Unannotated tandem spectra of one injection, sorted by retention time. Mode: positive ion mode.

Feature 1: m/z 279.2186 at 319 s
67.022 (int. 12)
79.024 (int. 8)
81.039 (int. 33)
91.025 (int. 7)
93.042 (int. 13)
95.057 (int. 47)
105.042 (int. 8)
107.058 (int. 9)
109.074 (int. 19)
119.058 (int. 5)
131.061 (int. 6)
133.076 (int. 7)
149.000 (int. 100)
150.004 (int. 7)

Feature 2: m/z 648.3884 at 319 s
121.076 (int. 10)
214.126 (int. 100)
215.128 (int. 20)
315.184 (int. 19)
319.214 (int. 33)
337.265 (int. 51)
338.264 (int. 15)
349.222 (int. 12)
351.244 (int. 27)
353.260 (int. 27)
355.215 (int. 22)
645.354 (int. 10)
645.394 (int. 13)
645.425 (int. 16)

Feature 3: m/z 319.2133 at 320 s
95.057 (int. 7)
105.042 (int. 6)
123.092 (int. 7)
143.060 (int. 7)
147.095 (int. 11)
149.116 (int. 7)
159.096 (int. 7)
164.096 (int. 7)
179.123 (int. 9)
211.123 (int. 6)
265.162 (int. 9)
317.157 (int. 7)
317.197 (int. 8)
319.213 (int. 100)

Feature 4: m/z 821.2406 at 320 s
309.064 (int. 35)
310.070 (int. 37)
319.218 (int. 30)
435.299 (int. 33)
522.372 (int. 100)
523.296 (int. 27)
523.374 (int. 35)
525.314 (int. 26)
527.324 (int. 17)
703.195 (int. 49)
817.524 (int. 29)
818.517 (int. 25)
819.531 (int. 32)
821.239 (int. 61)

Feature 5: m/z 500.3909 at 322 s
144.079 (int. 5)
236.133 (int. 100)
237.137 (int. 12)
482.380 (int. 18)
483.383 (int. 6)
498.374 (int. 7)
500.391 (int. 83)

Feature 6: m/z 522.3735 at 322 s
184.054 (int. 3)
419.306 (int. 15)
420.310 (int. 5)
433.287 (int. 9)
435.302 (int. 100)
436.307 (int. 29)
437.308 (int. 5)
522.373 (int. 22)

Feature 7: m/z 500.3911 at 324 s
144.078 (int. 5)
236.133 (int. 100)
237.138 (int. 12)
480.366 (int. 9)
482.379 (int. 8)
483.382 (int. 3)
498.376 (int. 35)
500.392 (int. 42)

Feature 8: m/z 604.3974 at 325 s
154.003 (int. 3)
170.133 (int. 100)
171.137 (int. 13)
210.035 (int. 6)
337.264 (int. 55)
338.267 (int. 12)
472.279 (int. 4)
604.397 (int. 5)

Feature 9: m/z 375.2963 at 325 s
157.079 (int. 43)
195.098 (int. 29)
207.098 (int. 16)
208.105 (int. 20)
209.114 (int. 44)
211.130 (int. 20)
222.123 (int. 16)
223.131 (int. 33)
234.124 (int. 17)
235.131 (int. 61)
249.148 (int. 90)
250.156 (int. 80)
251.164 (int. 52)
375.296 (int. 100)

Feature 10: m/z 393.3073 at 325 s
157.079 (int. 45)
195.099 (int. 28)
197.114 (int. 17)
207.099 (int. 26)
209.114 (int. 37)
221.116 (int. 19)
223.132 (int. 36)
234.124 (int. 19)
235.131 (int. 49)
249.148 (int. 100)
250.155 (int. 75)
251.164 (int. 52)
375.297 (int. 72)
376.301 (int. 21)

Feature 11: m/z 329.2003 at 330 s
157.041 (int. 6)
159.096 (int. 5)
171.059 (int. 24)
173.074 (int. 4)
187.092 (int. 100)
188.095 (int. 12)
199.092 (int. 13)
209.115 (int. 3)
213.110 (int. 25)
214.115 (int. 4)
227.126 (int. 8)
269.173 (int. 6)
271.191 (int. 5)
327.218 (int. 8)

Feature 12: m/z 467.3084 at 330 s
95.058 (int. 4)
105.046 (int. 4)
161.110 (int. 5)
187.093 (int. 7)
188.022 (int. 5)
197.111 (int. 4)
380.382 (int. 41)
381.380 (int. 13)
419.287 (int. 4)
449.298 (int. 7)
451.456 (int. 12)
452.467 (int. 5)
465.290 (int. 30)
467.310 (int. 100)

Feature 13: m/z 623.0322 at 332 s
331.944 (int. 10)
351.950 (int. 7)
393.963 (int. 15)
413.968 (int. 9)
415.965 (int. 14)
455.981 (int. 9)
457.979 (int. 5)
475.988 (int. 20)
477.984 (int. 29)
540.004 (int. 86)
541.006 (int. 7)
558.014 (int. 20)
621.402 (int. 4)
623.032 (int. 100)

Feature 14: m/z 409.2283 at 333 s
107.059 (int. 13)
135.092 (int. 14)
140.992 (int. 100)
145.077 (int. 11)
159.097 (int. 15)
173.111 (int. 44)
185.113 (int. 26)
197.112 (int. 11)
199.134 (int. 18)
269.213 (int. 8)
292.179 (int. 11)
391.290 (int. 10)
407.244 (int. 9)
409.226 (int. 19)

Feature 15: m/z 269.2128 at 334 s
128.036 (int. 27)
129.043 (int. 51)
131.061 (int. 83)
133.078 (int. 25)
136.040 (int. 22)
143.062 (int. 58)
145.079 (int. 23)
157.078 (int. 33)
159.095 (int. 33)
171.096 (int. 31)
173.111 (int. 96)
185.112 (int. 100)
197.114 (int. 29)
199.129 (int. 26)

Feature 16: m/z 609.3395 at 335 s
95.059 (int. 3)
137.033 (int. 3)
184.057 (int. 3)
187.092 (int. 3)
305.199 (int. 3)
309.196 (int. 3)
309.226 (int. 4)
321.227 (int. 13)
323.174 (int. 4)
375.297 (int. 3)
467.357 (int. 3)
579.369 (int. 3)
607.386 (int. 12)
609.340 (int. 100)

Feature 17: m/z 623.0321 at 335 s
321.229 (int. 36)
322.233 (int. 18)
331.947 (int. 7)
353.222 (int. 7)
393.964 (int. 12)
413.970 (int. 13)
415.964 (int. 11)
455.984 (int. 15)
475.987 (int. 16)
477.985 (int. 29)
540.004 (int. 80)
541.007 (int. 9)
558.017 (int. 25)
623.032 (int. 100)

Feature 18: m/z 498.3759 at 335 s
144.078 (int. 5)
236.133 (int. 100)
237.138 (int. 10)
337.264 (int. 3)
407.407 (int. 4)
480.363 (int. 13)
481.368 (int. 5)
495.314 (int. 4)
495.341 (int. 3)
496.338 (int. 3)
496.375 (int. 7)
498.376 (int. 60)

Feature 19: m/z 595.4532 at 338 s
121.074 (int. 10)
133.075 (int. 10)
161.109 (int. 8)
307.206 (int. 7)
311.208 (int. 27)
409.237 (int. 6)
423.208 (int. 6)
443.247 (int. 6)
467.311 (int. 8)
499.355 (int. 6)
537.343 (int. 8)
592.376 (int. 6)
593.346 (int. 28)
595.455 (int. 100)

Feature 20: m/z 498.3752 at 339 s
144.078 (int. 6)
155.009 (int. 39)
236.134 (int. 100)
237.137 (int. 14)
325.204 (int. 18)
413.260 (int. 44)
414.262 (int. 10)
427.276 (int. 10)
429.217 (int. 16)
457.251 (int. 19)
458.254 (int. 8)
480.366 (int. 17)
495.341 (int. 9)
498.374 (int. 71)

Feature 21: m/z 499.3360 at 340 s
144.077 (int. 5)
155.008 (int. 3)
236.133 (int. 100)
237.137 (int. 10)
319.179 (int. 3)
337.195 (int. 11)
413.262 (int. 12)
414.265 (int. 3)
480.365 (int. 14)
481.369 (int. 4)
497.292 (int. 4)
497.326 (int. 6)
499.334 (int. 44)

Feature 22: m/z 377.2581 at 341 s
107.059 (int. 11)
142.054 (int. 8)
149.109 (int. 9)
155.064 (int. 5)
157.079 (int. 100)
158.082 (int. 11)
159.095 (int. 54)
171.096 (int. 12)
197.113 (int. 8)
211.129 (int. 7)
237.150 (int. 7)
251.164 (int. 11)
252.172 (int. 11)
253.180 (int. 7)

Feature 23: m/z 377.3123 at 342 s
157.079 (int. 100)
158.082 (int. 15)
159.094 (int. 42)
183.097 (int. 11)
209.115 (int. 12)
211.131 (int. 13)
223.130 (int. 16)
235.133 (int. 13)
237.150 (int. 14)
249.151 (int. 16)
250.157 (int. 21)
251.164 (int. 17)
375.294 (int. 30)
377.312 (int. 47)

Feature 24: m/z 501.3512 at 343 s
144.078 (int. 4)
236.133 (int. 59)
237.137 (int. 9)
337.194 (int. 4)
480.363 (int. 4)
481.366 (int. 3)
484.393 (int. 3)
498.376 (int. 24)
499.340 (int. 3)
499.377 (int. 10)
501.351 (int. 100)

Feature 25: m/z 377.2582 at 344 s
81.041 (int. 3)
109.073 (int. 4)
121.079 (int. 5)
130.976 (int. 4)
149.109 (int. 3)
157.080 (int. 7)
159.094 (int. 6)
249.144 (int. 4)
250.158 (int. 3)
319.182 (int. 8)
337.194 (int. 14)
338.198 (int. 10)
375.293 (int. 5)
377.259 (int. 100)

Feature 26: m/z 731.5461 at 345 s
187.093 (int. 8)
277.202 (int. 6)
283.191 (int. 7)
315.186 (int. 10)
329.193 (int. 6)
331.217 (int. 7)
377.258 (int. 100)
378.264 (int. 20)
379.256 (int. 6)
632.508 (int. 6)
728.464 (int. 7)
728.506 (int. 6)
729.426 (int. 18)
729.528 (int. 8)

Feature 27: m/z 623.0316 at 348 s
289.930 (int. 4)
331.946 (int. 7)
351.950 (int. 6)
393.965 (int. 12)
413.971 (int. 11)
415.966 (int. 12)
455.982 (int. 14)
475.990 (int. 16)
477.984 (int. 29)
478.985 (int. 5)
540.005 (int. 73)
541.002 (int. 8)
558.016 (int. 27)
623.032 (int. 100)

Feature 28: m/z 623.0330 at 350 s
331.943 (int. 9)
351.952 (int. 7)
393.964 (int. 12)
413.968 (int. 9)
415.965 (int. 11)
455.983 (int. 10)
475.989 (int. 15)
477.985 (int. 31)
540.002 (int. 84)
541.005 (int. 12)
558.016 (int. 23)
621.409 (int. 6)
621.440 (int. 6)
623.030 (int. 100)

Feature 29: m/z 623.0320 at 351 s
289.928 (int. 5)
331.944 (int. 9)
351.953 (int. 6)
393.963 (int. 15)
413.968 (int. 12)
415.967 (int. 11)
455.982 (int. 14)
457.975 (int. 6)
475.989 (int. 15)
477.985 (int. 31)
540.005 (int. 78)
541.006 (int. 7)
558.016 (int. 24)
623.031 (int. 100)

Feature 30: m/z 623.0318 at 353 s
331.944 (int. 9)
351.953 (int. 7)
353.945 (int. 5)
393.962 (int. 18)
413.969 (int. 11)
415.968 (int. 13)
455.985 (int. 14)
457.981 (int. 6)
475.988 (int. 19)
477.984 (int. 26)
540.003 (int. 80)
541.005 (int. 8)
558.016 (int. 23)
623.032 (int. 100)

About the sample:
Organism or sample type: Cortinarius anomalus
Instrument: impact HD
Study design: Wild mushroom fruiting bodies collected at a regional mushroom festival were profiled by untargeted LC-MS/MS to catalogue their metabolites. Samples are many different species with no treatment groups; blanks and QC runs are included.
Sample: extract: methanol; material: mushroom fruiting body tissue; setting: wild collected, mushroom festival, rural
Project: Mount Pisgah Mushrooms 2019 Samples
